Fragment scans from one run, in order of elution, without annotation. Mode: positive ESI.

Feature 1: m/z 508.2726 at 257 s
123.0413  3, 131.0873  3, 135.0670  3, 163.1127  3, 171.0904  3, 187.1172  2, 188.1049  4, 202.1201  17, 203.1208  3, 215.0570  3, 218.1249  3, 249.1480  3, 257.1340  3, 258.1484  3, 293.1706  3, 298.1750  7, 303.1949  3, 332.2237  4, 350.1356  6, 366.2396  7, 382.2321  8, 414.2629  4, 419.9619  3, 464.2273  3, 475.2251  2, 506.2602  12, 506.3465  3, 508.2678  100

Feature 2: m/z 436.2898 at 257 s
99.0298  12, 105.0693  12, 130.0738  10, 140.0531  12, 145.0994  15, 149.0320  9, 159.1149  27, 171.1164  10, 173.1333  12, 227.1737  11, 238.0963  11, 257.1311  11, 259.1534  12, 282.1193  13, 285.1225  16, 309.1559  12, 340.2061  12, 372.2347  100, 373.2372  28, 374.2309  9, 388.1966  11, 390.2439  42, 391.2495  16, 406.2381  10, 418.2757  33, 419.2779  14, 421.2166  10, 436.2896  17

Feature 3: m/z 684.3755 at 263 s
286.1288  9, 295.1534  5, 316.1645  10, 320.1655  5, 341.2320  6, 387.1989  15, 397.1828  5, 474.2793  4, 479.1952  4, 484.2058  5, 667.4056  4, 684.3695  100

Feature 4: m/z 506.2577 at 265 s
188.1032  5, 202.1196  26, 203.1234  9, 205.1402  5, 232.1363  5, 233.1062  5, 256.1292  7, 277.1111  7, 301.1785  8, 315.1864  5, 326.2098  7, 330.2045  6, 342.6808  7, 347.1396  5, 380.2196  8, 382.2455  5, 398.2451  6, 412.2426  9, 413.2471  5, 414.2623  9, 453.0007  6, 462.2256  5, 484.1915  6, 503.2160  9, 503.2518  6, 504.2689  8, 504.3248  5, 506.2538  100

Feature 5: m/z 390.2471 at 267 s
92.0560  7, 94.0415  7, 105.0733  13, 133.0969  15, 137.0415  16, 140.0554  9, 141.0695  9, 145.1011  11, 149.0216  10, 157.1015  13, 172.1221  7, 174.0321  7, 175.0527  7, 182.0511  7, 185.1353  9, 192.0870  9, 288.1813  7, 303.1307  7, 340.2113  8, 342.2169  9, 358.2120  8, 372.1935  8, 372.2354  100, 373.2385  51, 374.2480  35, 375.2461  10, 388.2297  21, 390.2427  17

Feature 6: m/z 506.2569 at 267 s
121.0978  5, 135.0669  5, 174.0951  4, 188.1056  7, 202.1204  16, 205.1207  2, 232.1318  3, 256.1344  6, 293.1096  2, 294.1148  2, 301.1773  8, 303.1861  4, 326.1064  3, 330.2013  5, 350.1357  4, 374.7426  4, 405.2299  3, 413.2426  3, 441.1886  4, 450.2790  5, 478.1810  3, 488.2362  5, 504.1541  3, 506.2530  100

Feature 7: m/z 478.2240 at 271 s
93.0720  6, 143.0860  7, 162.0511  6, 165.0727  6, 180.0838  7, 235.1028  7, 238.0761  8, 239.0800  8, 252.1295  6, 271.1851  6, 284.1619  100, 285.1666  17, 287.1491  6, 303.2035  6, 321.0528  12, 348.1245  6, 349.1162  8, 350.1656  7, 351.1711  10, 372.2432  17, 374.2132  8, 379.1223  7, 382.2397  9, 390.2447  28, 396.2523  8, 397.2529  8, 446.1674  9, 478.2177  76

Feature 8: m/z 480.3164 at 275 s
105.0697  13, 107.0869  11, 128.0626  7, 137.0559  9, 140.0524  13, 143.0836  13, 144.0869  8, 154.0829  8, 155.0868  11, 157.0984  9, 160.1228  9, 166.0717  12, 177.1259  8, 188.1442  12, 194.0582  10, 195.0981  8, 313.0618  8, 351.6706  8, 354.6997  7, 358.2396  10, 372.2318  45, 373.2421  8, 390.0885  8, 390.2465  100, 391.2511  16, 392.2354  11, 408.2557  12, 434.2796  10

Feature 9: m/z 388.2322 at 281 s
105.0683  8, 106.0759  7, 107.0852  10, 117.0701  10, 119.0864  7, 123.0822  8, 139.0445  12, 140.0515  14, 141.0648  7, 149.0213  7, 151.9965  7, 158.0431  7, 164.0547  7, 166.0647  9, 167.0384  10, 178.0509  7, 190.0641  7, 203.0473  7, 222.1226  7, 235.0909  8, 258.3058  8, 276.1717  7, 302.1447  7, 328.1596  7, 356.2020  11, 372.2385  43, 373.2400  12, 388.2289  100

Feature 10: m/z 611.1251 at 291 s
121.0615  6, 178.0257  5, 222.0223  42, 223.0210  6, 306.0743  10, 332.1298  15, 340.0374  5, 344.1292  8, 366.0864  6, 376.1180  54, 377.1257  16, 378.1148  10, 390.2481  6, 410.0804  59, 411.0807  10, 412.0800  19, 413.0835  8, 414.0674  9, 416.1192  8, 480.1295  6, 482.1310  10, 507.0673  10, 532.1577  7, 540.0784  8, 575.1541  13, 576.1576  8, 609.1069  86, 611.1212  100

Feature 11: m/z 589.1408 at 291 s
119.0927  9, 124.0836  9, 136.0213  10, 136.0542  9, 148.1158  6, 164.0172  23, 182.0274  100, 183.0268  15, 184.0321  8, 200.0379  93, 201.0409  8, 202.0347  7, 203.0374  6, 205.0905  6, 218.0499  13, 222.1845  7, 236.1711  9, 388.0971  31, 389.0977  7, 567.5495  9, 571.1381  8, 587.1274  60

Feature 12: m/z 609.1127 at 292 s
133.0873  5, 151.9786  7, 174.1580  5, 177.0888  6, 178.0280  7, 222.0178  21, 223.0247  6, 224.0206  6, 227.0611  5, 318.0714  5, 332.1301  18, 363.2665  5, 366.0909  6, 374.1064  9, 376.1180  36, 377.1202  6, 378.1188  5, 382.2331  5, 410.0795  51, 411.0856  22, 412.0793  20, 413.0787  5, 440.1990  5, 461.1215  4, 474.2680  5, 539.0604  5, 575.1488  5, 609.1082  100

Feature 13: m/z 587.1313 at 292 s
91.0508  4, 136.0212  9, 160.0088  4, 164.0168  13, 173.0731  10, 182.0270  100, 183.0299  7, 183.0618  5, 184.0218  12, 200.0377  58, 201.0381  11, 202.0353  4, 220.1647  5, 277.1342  8, 310.8418  5, 388.0959  5, 389.0881  4, 390.1066  5, 391.1115  4, 410.2657  4, 511.0797  4, 569.1118  6, 571.1129  7, 587.1258  53

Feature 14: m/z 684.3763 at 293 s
137.1001  1, 200.0635  1, 292.1715  1, 316.1610  8, 317.1642  1, 320.1601  3, 321.1700  2, 327.1715  1, 348.1927  1, 350.6757  3, 351.1764  1, 351.6967  1, 363.2044  2, 387.1996  7, 388.2030  2, 397.1847  3, 398.1869  1, 409.2044  1, 410.0802  1, 410.2150  1, 420.2180  1, 422.2478  1, 456.2224  1, 517.2357  1, 526.2601  1, 681.3665  1, 682.3741  2, 684.3737  100

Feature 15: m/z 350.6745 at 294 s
121.0652  20, 122.0705  5, 123.0777  7, 149.0937  5, 164.1054  3, 194.0826  6, 200.0993  5, 206.0916  10, 220.0643  6, 242.1019  6, 273.1327  6, 285.1773  5, 295.1402  5, 303.1845  5, 310.1468  4, 327.0949  4, 329.1603  5, 348.7191  6, 350.6721  100

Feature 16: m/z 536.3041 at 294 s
151.0784  6, 179.1298  7, 187.1171  7, 195.0972  5, 202.1200  36, 203.1081  6, 215.1342  6, 217.1281  9, 233.1565  5, 235.1270  11, 235.1819  7, 331.2263  6, 350.6792  11, 351.1786  5, 360.2556  11, 361.2678  6, 366.2472  11, 367.1697  6, 380.1876  6, 394.1643  6, 398.2617  21, 399.2692  10, 414.2633  14, 443.2913  6, 447.2285  7, 492.2638  8, 534.2961  7, 536.3000  100

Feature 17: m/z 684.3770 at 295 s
121.0639  1, 134.0966  1, 166.0673  1, 200.0634  1, 231.1119  1, 283.1390  1, 292.1711  1, 298.1729  1, 316.1624  7, 317.1656  1, 320.1609  3, 350.6717  3, 351.1736  2, 351.6770  1, 363.2101  1, 364.2025  1, 387.2002  7, 388.2018  2, 397.1828  3, 398.1905  1, 409.2104  1, 422.2446  1, 448.2523  1, 681.3661  2, 681.8666  1, 682.3472  1, 682.3817  1, 684.3726  100

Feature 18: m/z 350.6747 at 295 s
98.0624  4, 121.0652  34, 122.0627  5, 134.0974  3, 140.0668  4, 160.0723  3, 203.0982  5, 210.0559  3, 224.0944  6, 228.0688  4, 242.1079  7, 246.0993  3, 252.1086  4, 285.1773  6, 324.0079  4, 327.1010  6, 328.1587  7, 329.1735  3, 347.1139  3, 349.1577  5, 350.6725  100

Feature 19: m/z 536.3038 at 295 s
136.0797  3, 202.1203  18, 203.1140  4, 217.1191  7, 219.1356  5, 233.1586  5, 235.1296  11, 249.1392  5, 259.1694  4, 268.1661  3, 286.1812  7, 287.1960  5, 331.2159  4, 350.6642  6, 360.2509  5, 379.6672  4, 394.4250  3, 398.2682  9, 399.2678  4, 407.6833  3, 414.2581  11, 415.2664  5, 416.2692  4, 441.6814  4, 442.2874  6, 443.2921  5, 534.2782  6, 536.3016  100

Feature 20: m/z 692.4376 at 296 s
183.0802  6, 210.1649  6, 221.1661  6, 314.1797  5, 365.2212  6, 382.6842  6, 401.2322  4, 402.9547  6, 428.2710  8, 437.1904  6, 438.2156  5, 445.2293  4, 605.2686  6, 654.1055  5, 692.4333  100

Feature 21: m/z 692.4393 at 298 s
254.0815  2, 305.2151  3, 307.1570  3, 317.0896  3, 339.1752  2, 351.1356  2, 396.2324  2, 427.2653  3, 428.2819  3, 437.1849  5, 598.7687  3, 690.0903  3, 692.4355  100

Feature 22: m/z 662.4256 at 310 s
80.8877  8, 85.0191  8, 134.0962  56, 135.0961  8, 179.0712  10, 182.0314  5, 200.0375  6, 245.1551  8, 257.1026  7, 270.1834  8, 295.1647  11, 298.1808  100, 299.1785  33, 300.1872  6, 361.2490  8, 374.6809  8, 441.2451  7, 454.2695  49, 455.2753  24, 456.2753  5, 506.2588  6, 508.2414  8, 523.5725  8, 616.2706  5, 660.4001  8, 662.4250  43

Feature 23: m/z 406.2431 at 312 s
95.0502  4, 112.9853  3, 120.0797  7, 124.0212  9, 129.0686  7, 131.0853  4, 134.0966  3, 138.0376  7, 152.0520  7, 153.0606  17, 161.0967  7, 166.0687  33, 167.0696  10, 178.0700  10, 180.0881  5, 194.1000  5, 220.0702  3, 250.1248  4, 250.1486  3, 257.1020  3, 276.1369  8, 278.1382  4, 356.2008  6, 357.2005  4, 388.2301  16, 389.2320  8, 390.2237  4, 406.2413  100

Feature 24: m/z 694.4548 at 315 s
219.1360  4, 276.1386  5, 291.1651  5, 323.1584  5, 355.7153  4, 403.2456  4, 460.2637  5, 551.1959  3, 692.1462  3, 694.4507  100

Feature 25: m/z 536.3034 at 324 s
74.9067  6, 95.0509  7, 149.0956  5, 171.1218  6, 181.0381  6, 193.0976  7, 202.1219  5, 232.1267  6, 258.1512  5, 271.9770  6, 286.1754  43, 287.1794  12, 317.0153  6, 331.2222  22, 346.7084  5, 348.2254  7, 373.2233  7, 398.2686  26, 399.2693  7, 414.2627  10, 428.2720  8, 430.3058  6, 442.2936  5, 443.2907  6, 472.0010  5, 499.2604  6, 511.0203  6, 536.3004  100

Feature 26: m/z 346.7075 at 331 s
93.0719  8, 123.1130  6, 130.0615  7, 134.0947  9, 152.0383  5, 152.0577  7, 157.0749  6, 159.1300  7, 181.0835  6, 186.0764  6, 191.0908  7, 196.1311  8, 230.1070  7, 231.0915  7, 235.0927  5, 250.1374  7, 250.1802  4, 253.1326  5, 265.1638  8, 271.1541  5, 272.1414  6, 289.1568  6, 290.1696  7, 296.1866  7, 303.1821  8, 304.1646  6, 323.1715  5, 346.7054  100

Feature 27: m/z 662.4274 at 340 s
134.0905  5, 178.9941  6, 182.0258  5, 190.1079  8, 230.1281  6, 236.0323  4, 250.1135  6, 270.0714  7, 294.1809  6, 300.1649  4, 300.1943  9, 315.1942  7, 384.9791  6, 413.2504  13, 424.0910  5, 456.2842  8, 556.8029  7, 559.1895  6, 659.1064  6, 660.4108  10, 662.4237  100

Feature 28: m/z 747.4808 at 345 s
134.0969  2, 286.0244  2, 286.1513  1, 287.1639  1, 301.1222  2, 303.2060  1, 382.2255  3, 382.7284  3, 385.2336  1, 395.2077  1, 425.2816  1, 456.3160  5, 457.3197  3, 484.3030  2, 490.3508  2, 498.2983  2, 502.3194  1, 676.4387  2, 744.9730  1, 747.4780  100

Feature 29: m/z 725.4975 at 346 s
168.1106  4, 179.1180  15, 190.0855  6, 222.1855  21, 223.1919  5, 231.7966  6, 250.1808  100, 251.1834  18, 252.1832  4, 264.1707  20, 265.1815  4, 298.2096  8, 333.2068  5, 336.2300  4, 363.2647  51, 364.2692  24, 365.2654  8, 381.2296  5, 401.2560  5, 462.3333  8, 547.3853  35, 548.3853  30, 549.3932  7, 676.4243  4, 708.4638  17, 709.4735  4, 710.4803  5

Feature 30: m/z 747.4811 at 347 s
219.1832  2, 314.1572  1, 382.2245  4, 382.7272  2, 385.2160  1, 395.2079  1, 396.2086  2, 456.3233  5, 457.3191  1, 498.3090  3, 541.3757  1, 736.7389  1, 745.4390  1, 747.4773  100

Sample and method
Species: Cyanobacteria
Acquired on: maXis
Preparation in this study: Crude extracts of field-collected cyanobacteria analysed by LC-MS/MS on a Bruker maXis instrument.
Material: field-collected marine cyanobacteria crude extract
Method: maXis LC-MS/MS
Study: Marine Cyanobacteria of Panamanian and Red Sea Origin
Tags: cyanobacteria
